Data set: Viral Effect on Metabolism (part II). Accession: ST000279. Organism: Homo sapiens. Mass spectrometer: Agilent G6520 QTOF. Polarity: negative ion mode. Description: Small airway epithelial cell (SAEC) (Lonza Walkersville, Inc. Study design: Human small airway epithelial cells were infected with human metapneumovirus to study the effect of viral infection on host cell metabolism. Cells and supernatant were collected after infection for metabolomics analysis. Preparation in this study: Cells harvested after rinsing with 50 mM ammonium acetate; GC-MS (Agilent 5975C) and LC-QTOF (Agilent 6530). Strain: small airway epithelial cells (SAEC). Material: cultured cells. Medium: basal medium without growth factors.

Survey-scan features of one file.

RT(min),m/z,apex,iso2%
1.81,486.261,1.1e3,-
1.81,751.534,1.0e3,-
1.81,643.408,1.0e3,-
1.81,405.226,1.0e3,-
1.81,531.291,9.9e2,-
1.83,698.550,3.5e3,-
1.83,459.309,3.3e3,-
1.83,794.948,3.1e3,-
1.83,473.283,3.0e3,-
1.83,489.293,2.5e3,-
1.83,844.945,2.5e3,-
1.83,744.951,2.5e3,-
1.83,435.276,2.4e3,-
1.83,894.942,2.1e3,-
1.83,700.550,2.0e3,-
1.83,635.363,2.0e3,-
1.83,176.983,1.9e3,-
1.83,592.334,1.8e3,-
1.83,699.517,1.7e3,-
1.83,404.234,1.6e3,-
1.83,583.349,1.5e3,-
1.83,388.135,1.3e3,-
1.83,477.311,1.3e3,-
1.83,714.512,1.3e3,-
1.83,457.287,1.3e3,-
1.83,499.283,1.1e3,-
1.83,730.521,1.1e3,-
1.83,174.956,1.0e3,-
1.83,469.267,1.0e3,-
1.85,390.253,2.9e3,-
1.85,789.546,2.4e3,-
1.85,780.570,2.4e3,-
1.85,487.283,2.3e3,-
1.85,594.961,2.0e3,-
1.85,805.596,2.0e3,-
1.85,220.065,1.9e3,-
1.85,802.581,1.7e3,-
1.85,430.973,1.6e3,-
1.85,315.277,1.3e3,-
1.85,248.061,1.2e3,-
1.85,505.279,1.1e3,-
1.85,392.236,1.1e3,-
1.85,716.528,1.1e3,-
1.85,650.417,1.0e3,-
1.86,249.023,3.1e3,-
1.86,138.942,2.5e3,-
1.86,599.378,2.3e3,-
1.86,304.170,1.9e3,-
1.86,132.996,1.5e3,-
1.86,830.595,1.4e3,-
1.86,693.447,1.3e3,-
1.86,420.250,1.3e3,-
1.86,695.457,1.2e3,-
1.86,725.506,1.1e3,-
1.86,617.358,1.0e3,-
1.88,204.913,2.7e3,-
1.88,591.336,2.4e3,-
1.88,546.461,2.0e3,-
1.88,408.279,1.9e3,-
1.88,494.298,1.5e3,-
1.90,188.939,3.1e3,-
1.90,391.245,1.9e3,-
1.90,515.288,1.7e3,-
1.90,503.285,1.6e3,-
1.90,511.311,1.5e3,-
1.90,472.257,1.5e3,-
1.90,419.256,1.2e3,-
1.90,681.571,1.1e3,-
1.90,701.557,1.0e3,-
1.90,499.294,1.0e3,-
1.91,684.598,3.5e3,33
1.91,682.588,3.3e3,-
1.91,347.214,1.4e3,-
1.91,656.568,1.3e3,-
1.91,261.129,1.2e3,-
1.93,417.272,1.8e3,-
1.93,570.471,1.6e3,-
1.93,680.577,1.5e3,-
1.93,544.447,1.3e3,-
1.93,261.127,1.2e3,-
1.93,710.626,1.1e3,-
1.95,534.487,3.0e3,-
1.95,488.278,1.4e3,-
1.95,253.074,1.4e3,-
1.96,683.588,1.8e3,-
1.96,450.312,1.3e3,-
1.96,699.510,1.3e3,-
1.96,679.554,1.3e3,-
1.98,435.285,2.2e3,-
1.98,620.595,1.7e3,-
1.98,445.291,1.6e3,-
1.98,365.240,1.5e3,-
2.00,644.597,1.8e3,-
2.01,765.543,2.3e3,-
2.01,173.960,1.2e3,-
2.01,535.492,1.2e3,-
2.01,418.259,1.1e3,-
2.03,510.487,3.0e3,-
2.03,386.819,1.1e3,-
2.03,728.521,1.1e3,-
2.03,116.998,1.0e3,-
2.05,508.473,2.9e3,-
2.06,313.079,3.2e3,-
2.06,653.533,2.0e3,-
2.06,389.323,2.0e3,-
2.06,599.534,1.7e3,-
2.06,235.177,1.6e3,-
2.06,318.095,1.1e3,-
2.08,279.232,1.8e3,-
2.08,431.313,1.6e3,-
2.08,267.266,1.5e3,-
2.08,570.497,1.4e3,-
2.08,645.599,1.0e3,-
2.08,287.239,9.9e2,-
2.10,309.256,3.1e3,-
2.10,223.028,3.1e3,26
2.10,343.319,2.4e3,-
2.10,401.324,1.7e3,-
2.10,447.287,1.7e3,-
2.10,415.307,1.2e3,-
2.10,170.027,1.2e3,-
2.10,265.111,1.1e3,-
2.10,618.580,1.1e3,-
2.10,459.376,1.0e3,-
2.11,265.253,2.3e3,-
2.11,706.630,2.2e3,-
2.11,679.549,2.0e3,-
2.11,651.515,2.0e3,-
2.11,625.502,1.7e3,-
2.11,305.247,1.6e3,-
2.11,352.855,1.5e3,-
2.11,342.306,1.3e3,-
2.11,674.642,1.2e3,-
2.11,623.488,1.0e3,-
2.13,220.178,3.2e3,-
2.13,647.615,2.3e3,-
2.13,651.521,2.0e3,-
2.13,242.176,1.8e3,-
2.13,399.310,1.7e3,-
2.13,166.048,1.5e3,-
2.13,765.554,1.4e3,-
2.13,171.007,1.3e3,-
2.13,179.056,1.2e3,-
2.13,311.173,1.2e3,-
2.13,116.999,1.1e3,-
2.15,373.293,2.4e3,-
2.15,473.220,2.1e3,-
2.15,708.642,1.8e3,-
2.15,415.311,1.2e3,-
2.15,461.297,1.2e3,-
2.15,171.102,1.0e3,-
2.15,240.240,1.0e3,-
2.16,385.072,3.3e3,-
2.18,705.205,2.7e3,-
2.18,343.163,2.5e3,-
2.18,401.053,2.3e3,-
2.18,299.116,1.3e3,-
2.18,423.109,1.3e3,-
2.18,271.086,1.2e3,-
2.18,133.065,1.2e3,-
2.18,727.190,9.9e2,-
2.20,253.078,1.7e3,-
2.20,407.054,1.3e3,-
2.20,390.811,1.1e3,-
2.20,185.154,1.1e3,-
2.21,449.335,1.5e3,-
2.21,684.224,1.3e3,-
2.21,170.029,1.3e3,-
2.23,399.068,2.6e3,-
2.23,212.076,1.8e3,-
2.23,388.815,1.7e3,-
2.23,481.202,1.6e3,-
2.23,386.815,1.5e3,-
2.23,354.854,1.3e3,-
2.23,166.051,1.0e3,-
2.26,123.011,2.2e3,-
2.26,347.011,1.1e3,-
2.28,700.547,3.3e3,-
2.28,217.027,2.1e3,-
2.28,880.573,1.3e3,-
2.28,334.144,1.1e3,-
2.30,173.957,2.7e3,-
2.30,752.539,2.3e3,-
2.30,808.624,1.7e3,-
2.30,202.054,1.7e3,-
2.30,351.094,1.5e3,-
2.30,797.546,1.4e3,-
2.30,695.457,1.2e3,-
2.30,672.479,1.1e3,-
2.31,253.020,3.1e3,-
2.31,297.153,1.7e3,-
2.31,221.027,1.5e3,-
2.31,232.924,1.4e3,-
2.31,262.075,1.4e3,-
2.31,828.566,1.3e3,-
2.31,291.102,1.3e3,-
2.31,365.108,1.2e3,-
2.31,196.995,1.2e3,-
2.31,220.066,1.1e3,-
2.31,138.021,1.1e3,-
2.33,249.033,2.5e3,-
2.33,265.147,2.5e3,-
2.33,269.245,2.3e3,-
2.33,155.947,2.2e3,-
2.33,174.957,2.1e3,-
2.33,261.059,1.4e3,-
2.33,235.044,1.1e3,-
2.35,116.929,3.5e3,-
2.35,183.007,2.0e3,-
2.35,269.249,1.8e3,-
2.35,365.264,1.5e3,-
2.35,866.005,1.5e3,-
2.35,267.232,1.2e3,-
2.35,293.177,1.0e3,-
2.36,882.995,3.3e3,-
2.36,715.972,3.2e3,-
2.36,867.001,2.9e3,-
2.36,137.027,2.3e3,-
2.36,339.199,2.2e3,-
2.36,1015.986,2.0e3,-
2.36,129.092,1.6e3,-
2.36,727.992,1.5e3,-
2.36,783.003,1.4e3,-
2.36,112.985,1.3e3,-
2.36,1010.030,1.1e3,-
2.36,1008.031,1.1e3,-
2.36,807.989,1.0e3,-
2.36,279.230,1.0e3,-
2.36,1031.979,1.0e3,-
2.38,758.566,3.3e3,-
2.38,849.609,3.2e3,-
2.38,618.483,2.6e3,-
2.38,782.596,2.4e3,-
2.38,814.557,2.4e3,-
2.38,645.451,1.8e3,-
2.38,803.575,1.7e3,-
2.38,685.513,1.7e3,-
2.38,854.561,1.7e3,-
2.38,810.669,1.7e3,-
2.38,731.537,1.5e3,-
2.38,757.557,1.4e3,-
2.38,254.221,1.3e3,-
2.38,732.522,1.3e3,-
2.38,840.570,1.2e3,-
2.38,659.500,1.2e3,-
2.38,309.256,1.2e3,-
2.38,800.552,1.1e3,-
2.38,840.007,1.1e3,-
2.38,693.973,1.0e3,-
2.38,211.132,1.0e3,-
2.40,774.547,3.5e3,-
2.40,842.590,3.4e3,-
2.40,759.565,3.2e3,-
2.40,733.546,2.5e3,-
2.40,746.529,2.2e3,-
2.40,784.578,1.8e3,-
2.40,642.484,1.4e3,-
2.40,721.494,1.1e3,-
2.41,554.337,2.7e3,-
2.41,582.355,1.9e3,-
2.41,556.325,1.9e3,-
2.41,580.358,1.7e3,-
2.41,212.074,1.1e3,-
2.43,433.293,2.2e3,-
2.43,138.942,1.3e3,-
2.43,581.366,1.3e3,-
2.45,739.516,1.5e3,-
2.45,720.497,1.4e3,-
2.46,296.081,2.6e3,-
2.48,122.967,1.8e3,-
2.48,386.819,1.2e3,-
2.48,263.040,1.1e3,-
2.48,1066.644,1.0e3,-
2.50,132.936,1.0e3,-
2.51,670.478,1.7e3,-
2.51,188.938,1.4e3,-
2.51,125.032,1.3e3,-
2.51,204.913,1.0e3,-
2.51,447.274,1.0e3,-
2.53,660.462,2.4e3,-
2.53,116.963,2.3e3,-
2.53,644.465,1.8e3,-
2.53,1040.628,1.0e3,-
2.55,1042.644,2.7e3,36
2.55,894.944,2.4e3,-
2.55,1056.624,1.5e3,-
2.55,1058.638,1.4e3,-
2.55,1014.613,1.4e3,-
2.55,1068.659,1.2e3,-
2.55,388.158,1.1e3,-
2.56,844.946,2.8e3,-
2.56,1084.656,1.5e3,-
2.56,194.938,1.4e3,-
2.58,225.078,2.3e3,-
2.60,211.064,1.2e3,-
2.60,194.986,1.0e3,-
2.60,173.958,9.9e2,-
2.61,544.965,2.8e3,-
2.61,494.968,2.4e3,-
2.61,480.970,2.0e3,-
2.61,319.227,1.2e3,-
2.63,744.952,3.1e3,-
2.63,818.572,1.9e3,-
2.63,339.033,1.3e3,-
2.63,134.973,1.1e3,-
2.63,764.546,1.0e3,-
2.65,263.044,1.5e3,-
2.65,255.027,1.2e3,-
2.65,447.272,1.0e3,-
2.66,694.955,2.6e3,-
2.66,353.049,1.4e3,-
2.66,275.104,1.2e3,-
2.66,269.043,1.1e3,-
2.66,165.024,1.1e3,-
2.66,286.047,1.0e3,-
2.68,388.153,3.1e3,-
2.68,816.564,1.1e3,-
2.68,274.055,1.0e3,-
2.70,644.958,2.8e3,-
2.70,405.103,1.3e3,-
2.70,580.965,1.3e3,-
2.71,659.511,1.0e3,-
2.73,489.277,3.5e3,-
2.73,530.291,1.5e3,-
2.75,825.562,3.5e3,-
2.75,821.536,3.4e3,-
2.75,330.979,3.1e3,-
2.75,261.059,1.4e3,-
2.76,594.962,2.8e3,-
2.76,827.575,1.6e3,-
2.76,381.079,1.4e3,-
2.76,262.072,1.0e3,-
2.78,1115.650,3.3e3,-
2.78,793.505,2.6e3,-
2.78,530.965,1.6e3,-
2.80,767.490,2.5e3,-
2.80,768.511,1.4e3,-
2.80,507.293,1.1e3,-
2.80,754.554,1.1e3,-
2.80,787.532,9.9e2,-
2.81,759.520,2.0e3,-
2.81,1113.634,1.4e3,-
2.81,534.354,1.2e3,-
2.83,497.313,2.7e3,-
2.83,728.541,2.2e3,-
2.83,541.338,1.8e3,-
2.83,1087.621,1.7e3,-
2.85,399.085,3.5e3,-
2.85,473.281,2.6e3,-
2.85,407.054,1.2e3,-
2.85,415.043,1.1e3,-
2.86,262.076,1.1e3,-
2.86,367.229,1.0e3,-
2.88,430.973,3.0e3,-
2.88,530.321,2.9e3,-
2.88,585.366,1.1e3,-
2.90,401.055,3.0e3,-
2.90,1117.663,1.3e3,-
2.91,281.031,2.4e3,-
2.91,777.555,2.1e3,-
2.91,663.326,2.0e3,-
2.91,806.432,1.7e3,-
2.91,691.456,1.1e3,-
2.93,767.371,1.4e3,-
2.95,723.347,2.8e3,-
2.95,557.335,2.2e3,-
2.95,275.105,1.2e3,-
2.95,709.366,1.2e3,-
2.96,380.976,2.5e3,-
2.96,307.193,1.7e3,-
2.96,257.047,1.2e3,-
2.96,804.410,1.2e3,-
2.96,601.358,1.0e3,-
2.98,1089.633,2.6e3,-
2.98,444.972,2.6e3,-
2.98,183.012,1.3e3,-
3.00,529.300,1.4e3,-
3.00,844.408,1.0e3,-
3.01,778.397,3.5e3,-
3.01,485.277,2.5e3,-
3.01,394.975,2.5e3,-
3.01,641.247,1.8e3,-
3.01,421.049,1.1e3,-
3.01,842.389,9.9e2,-
3.03,153.017,1.2e3,-
3.03,537.247,1.1e3,-
3.03,363.256,1.1e3,-
3.05,695.314,3.3e3,15
3.05,476.278,2.5e3,-
3.05,500.275,2.1e3,-
3.05,739.342,1.4e3,-
3.06,452.276,2.8e3,-
3.06,395.387,2.2e3,-
3.06,431.104,1.2e3,-
3.06,165.022,1.2e3,-
3.08,365.263,1.6e3,-
3.08,474.262,1.1e3,-
3.08,407.057,1.0e3,-
3.10,279.162,2.4e3,-
3.10,365.100,1.6e3,-
